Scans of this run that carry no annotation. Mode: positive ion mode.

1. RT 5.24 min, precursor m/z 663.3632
<mz_values>135.0607 197.0776 388.9837 400.9848 401.9839 466.0343 477.0525 478.0480 481.0862 482.0733 489.0539 490.0553 540.0623 552.0598 552.0746 556.1008 568.1028 663.3623</mz_values>
<intensity_values>28 16 16 64 80 14 32 59 18 30 15 60 38 17 24 69 51 100</intensity_values>

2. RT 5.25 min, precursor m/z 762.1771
<mz_values>184.0745 281.0506 341.0147 355.0667 357.0539 371.1028 400.9807 415.0365 429.0910 489.0512 503.1053 505.0916 563.0643 579.1288 703.5669 711.1227 727.1368 762.1749</mz_values>
<intensity_values>11 13 17 51 11 19 23 16 15 36 10 10 11 10 23 15 52 100</intensity_values>

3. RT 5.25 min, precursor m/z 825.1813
<mz_values>59.0623 184.0760 343.0301 416.0312 531.2080 532.2142 723.5385 723.5688 724.5144 724.5391 725.5291 825.1776</mz_values>
<intensity_values>19 6 9 6 2 2 4 4 4 5 7 100</intensity_values>

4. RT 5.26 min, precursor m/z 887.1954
<mz_values>59.0638 184.0680 551.0729 723.5366 828.5305 828.5660 829.5834 852.5567 887.1983</mz_values>
<intensity_values>23 8 9 3 31 28 3 4 100</intensity_values>

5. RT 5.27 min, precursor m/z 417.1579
<mz_values>147.1156 223.0557 229.0006 361.0964 417.1572</mz_values>
<intensity_values>3 2 11 18 100</intensity_values>

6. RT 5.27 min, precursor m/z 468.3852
<mz_values>59.0640 133.0853 177.1128 180.1870 283.1735 364.0709 450.4282 451.3579</mz_values>
<intensity_values>43 54 6 60 100 20 27 45</intensity_values>

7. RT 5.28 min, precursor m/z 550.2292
<mz_values>133.0611 147.0814 161.0948 163.1143 266.9972 267.0362 281.0523 283.0334 285.0038 297.0754 299.0626 355.0717 369.1217 371.1040 443.1430 443.1645 533.2025 550.2359</mz_values>
<intensity_values>9 19 100 8 14 8 30 6 14 9 11 42 11 7 10 14 8 75</intensity_values>

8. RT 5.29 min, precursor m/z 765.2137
<mz_values>59.0632 356.0672 357.0652 358.0670 373.0961 402.9807 490.0572 491.0536 492.0494 507.0743 508.0906 640.0622 714.0906 723.5342 730.1011 730.1366 748.1541 765.2036</mz_values>
<intensity_values>11 19 16 10 15 13 9 10 9 14 15 10 11 11 10 51 31 100</intensity_values>

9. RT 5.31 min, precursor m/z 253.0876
<mz_values>59.0634 88.9374 114.9528 116.9682 134.9795 152.9883 195.0363</mz_values>
<intensity_values>36 2 3 66 6 2 100</intensity_values>

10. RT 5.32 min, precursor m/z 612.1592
<mz_values>207.0312 223.0634 225.0418 265.0187 266.9985 281.0504 297.0820 299.0604 355.0686 371.0994 373.0778 595.1342 612.1598</mz_values>
<intensity_values>10 28 5 3 6 100 61 31 79 5 10 21 38</intensity_values>

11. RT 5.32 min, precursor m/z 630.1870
<mz_values>73.0491 207.0306 223.0643 225.0429 266.9983 281.0505 285.0083 297.0829 299.0689 341.0174 355.0676 359.0287 371.0994 373.0987 391.1161 429.0892 445.1193 630.1878</mz_values>
<intensity_values>3 9 30 4 21 28 5 9 10 9 90 3 100 7 3 6 9 95</intensity_values>

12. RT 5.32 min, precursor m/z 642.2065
<mz_values>195.0358 237.0789 254.0903 266.9969 281.0509 297.0858 341.0147 355.0722 359.0345 371.0552 371.1008 372.0511 400.9879 429.0850 445.1176 577.1332 593.1437 642.2045</mz_values>
<intensity_values>16 26 14 10 24 9 18 100 8 13 57 13 11 17 7 8 25 76</intensity_values>

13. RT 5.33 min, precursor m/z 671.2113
<mz_values>59.0634 671.2090</mz_values>
<intensity_values>42 100</intensity_values>

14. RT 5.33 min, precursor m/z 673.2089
<mz_values>59.0625 223.0618 281.0593 282.0521 299.0608 327.9671 341.0144 415.0265 415.0499 416.0435 475.9870 550.0267 550.0398 566.0519 638.0902 656.0880 656.1107 673.2065</mz_values>
<intensity_values>12 17 18 15 14 14 15 21 14 36 15 19 22 33 64 13 16 100</intensity_values>

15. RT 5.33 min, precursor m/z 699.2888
<mz_values>281.0504 310.1370 617.1130 639.0909 664.1683 666.1375 682.1855 682.2224</mz_values>
<intensity_values>2 5 100 49 9 7 6 6</intensity_values>

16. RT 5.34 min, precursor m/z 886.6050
<mz_values>184.0727 609.5230 700.5441 701.5356 824.4842 828.5470 869.5290 869.5637 886.6089</mz_values>
<intensity_values>10 29 2 7 2 100 9 4 11</intensity_values>

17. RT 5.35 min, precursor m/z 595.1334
<mz_values>207.0336 223.0639 225.0425 248.9796 266.9974 281.0501 285.0109 297.0824 299.0619 355.0688 371.1007 373.0798 595.1422</mz_values>
<intensity_values>8 13 3 3 9 100 2 49 26 70 11 5 9</intensity_values>

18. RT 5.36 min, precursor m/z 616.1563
<mz_values>223.0634 225.0603 281.0500 282.0510 283.0485 284.0493 285.0460 297.0815 298.0830 299.0794 300.0775 301.0663 356.0706 357.0672 358.0682 359.0654 599.1329 616.1567</mz_values>
<intensity_values>16 23 33 26 82 27 27 20 19 63 25 43 15 62 27 43 43 100</intensity_values>

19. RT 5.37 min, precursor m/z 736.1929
<mz_values>135.0630 147.0647 221.0808 223.0625 281.0479 341.0167 343.0682 355.0718 400.9827 462.9971 475.0017 536.9692 551.0682 563.0712 613.0800 625.0464 629.1202 736.1866</mz_values>
<intensity_values>5 7 4 4 6 8 6 4 30 11 50 7 71 100 4 6 15 68</intensity_values>

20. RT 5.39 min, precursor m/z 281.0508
<mz_values>73.0491 98.9753 100.9737 162.9660 178.9983 191.0002 192.9794 203.0009 205.0146 207.0321 210.9948 223.0264 225.0428 248.9879 250.9675 265.0199 266.9957 281.0513</mz_values>
<intensity_values>4 1 1 1 1 3 2 2 5 4 1 1 1 29 1 28 5 100</intensity_values>

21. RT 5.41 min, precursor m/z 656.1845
<mz_values>59.0622 147.0638 189.1651 207.0250 266.9930 325.0783 341.0182 355.0660 371.0994 400.9790 415.0389 503.0859 579.1091 579.1260 621.2073 656.1873</mz_values>
<intensity_values>49 2 2 3 1 5 2 9 1 10 4 4 2 3 6 100</intensity_values>

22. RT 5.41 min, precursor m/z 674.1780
<mz_values>147.0641 223.0636 281.0522 297.0913 299.0610 341.0165 343.0655 357.0534 400.9849 417.0337 417.0876 418.9929 475.0046 489.0539 563.0737 567.1001 579.1046 674.1728</mz_values>
<intensity_values>8 15 23 10 8 18 10 11 62 14 13 9 65 96 79 17 65 100</intensity_values>

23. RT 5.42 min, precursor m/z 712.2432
<mz_values>59.0624 281.0501 299.0616 326.9671 341.0125 372.3797 415.0345 503.1046 652.4825 661.1614 661.1871 677.2098 677.2947 677.3245 679.1769 695.2112 695.2441 712.2419</mz_values>
<intensity_values>9 17 5 3 4 4 9 30 5 4 15 94 3 3 7 14 3 100</intensity_values>

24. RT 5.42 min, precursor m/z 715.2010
<mz_values>59.0629 282.0518 283.0346 418.0252 504.0963 506.1100 679.2336 680.2023 698.1852 698.2430 715.1976</mz_values>
<intensity_values>37 5 4 15 3 36 8 75 8 4 100</intensity_values>

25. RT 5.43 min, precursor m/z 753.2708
<mz_values>59.0627 195.0381 559.1487 568.0800 685.2590 753.2702</mz_values>
<intensity_values>22 6 31 14 11 100</intensity_values>

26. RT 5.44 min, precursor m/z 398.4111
<mz_values>59.0625 278.0334 340.3528 363.3605 381.3743 398.4110</mz_values>
<intensity_values>100 5 65 4 4 48</intensity_values>

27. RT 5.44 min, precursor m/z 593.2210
<mz_values>59.0637 114.9553 195.0294 281.0549 534.3510</mz_values>
<intensity_values>100 5 51 31 11</intensity_values>

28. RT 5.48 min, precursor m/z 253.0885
<mz_values>59.0635 114.9539 116.9683 134.9788 152.9883 195.0361 253.0908</mz_values>
<intensity_values>39 3 71 6 3 100 9</intensity_values>

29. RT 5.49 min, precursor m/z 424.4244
<mz_values>59.0634 133.0891 149.0240 180.9755 230.2465 239.1516 266.1477 355.2480 364.2556 407.3305 407.3746 424.4262</mz_values>
<intensity_values>100 6 6 2 3 16 4 4 11 9 9 56</intensity_values>

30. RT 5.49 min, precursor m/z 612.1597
<mz_values>207.0313 223.0629 225.0422 265.0177 266.9990 281.0505 285.0101 297.0820 299.0590 355.0694 371.0996 373.0772 400.9841 415.0330 489.0538 505.0884 595.1338 612.1626</mz_values>
<intensity_values>9 23 6 3 8 77 2 47 25 88 16 7 4 2 3 4 13 100</intensity_values>

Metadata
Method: positive ion mode
Run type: pooled QC
Dataset: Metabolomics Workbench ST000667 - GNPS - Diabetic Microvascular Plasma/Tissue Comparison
